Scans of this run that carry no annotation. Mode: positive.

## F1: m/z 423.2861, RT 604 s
96.1057(43);98.1187(6);169.1339(32);195.1144(5);255.1765(6);310.2510(6);321.2583(5);350.2766(100);363.2767(5);376.4263(5);377.3705(23);378.3622(39);391.2989(6);405.3790(28)

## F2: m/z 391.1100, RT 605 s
149.0361(2);149.0596(2);161.0361(5);179.0469(2);205.0973(2);239.0462(2);259.0124(2);288.1703(5);289.1543(9);290.1581(3);292.2015(8);305.1734(4);306.1808(38);307.1838(9);320.1974(2);335.0439(32);372.2285(8);373.2336(3);391.1064(100)

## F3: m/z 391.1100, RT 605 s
137.1156(4);149.0602(8);288.2821(18);289.2819(47);290.3432(8);306.3427(34);307.3173(15);313.3487(4);332.4140(5);334.3509(21);335.2259(44);349.1635(5);355.4340(6);359.4130(8);372.4097(69);373.3815(100);374.1544(5)

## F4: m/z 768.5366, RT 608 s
302.3563(5);385.4348(48);467.5627(100);468.4533(4);585.6066(58);750.7380(4)

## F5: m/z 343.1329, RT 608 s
105.0878(55);221.2174(28);223.1433(100);223.7853(10);325.3199(19)

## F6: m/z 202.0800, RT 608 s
173.0960(2);174.0996(1);202.0777(100)

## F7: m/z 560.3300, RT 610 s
123.1144(5);174.1569(100);175.0494(11);387.2578(10);423.2687(17);424.2756(10);447.4610(17);448.4703(34);479.4193(4);486.4298(4);497.3804(15);500.3285(4);501.5457(4);502.5413(12);514.6149(5);515.5251(6);525.3427(11);528.4631(8);541.5934(16);542.5141(91);543.5091(15)

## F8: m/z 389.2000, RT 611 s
106.9179(5);140.1430(24);149.0602(9);163.1134(5);262.3120(4);296.2781(4);307.6924(4);332.1341(31);333.1359(100);371.2758(4)

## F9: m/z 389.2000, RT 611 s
221.2435(13);222.2821(19);298.3364(6);331.2899(14);332.3523(61);333.3381(100);334.2585(6);371.4143(8)

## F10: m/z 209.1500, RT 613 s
113.1206(5);115.1065(63);131.0868(5);135.1113(5);137.0641(7);139.1412(11);149.1133(22);151.1584(17);153.1875(15);163.2036(22);191.2063(100);192.0723(6)

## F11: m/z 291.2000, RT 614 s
149.1026(10);151.1088(11);163.1597(8);169.1170(6);177.1913(5);205.2350(4);231.2513(5);233.2345(7);235.2221(9);245.2681(9);249.1965(7);255.2738(7);263.2497(5);272.2972(6);273.2725(100);273.9515(14)

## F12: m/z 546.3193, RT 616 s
142.1396(35);160.1711(79);387.4166(8);433.4734(7);434.4855(7);444.4091(8);447.4557(9);448.5414(7);459.1506(6);469.5056(6);470.4727(16);483.4166(14);485.4804(7);486.4261(15);488.5524(10);501.3968(14);511.3712(9);514.5204(6);516.5105(6);527.6903(12);528.5152(100);529.5032(16)

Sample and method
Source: Homo sapiens
Instrument: LTQ Orbitrap Velos
This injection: method: lipidomics LC-MS/MS positive mode, HSS T3 column, LTQ Orbitrap Velos; treatment: mock infection; time: 48 h; material: primary human airway epithelial cells
Dataset: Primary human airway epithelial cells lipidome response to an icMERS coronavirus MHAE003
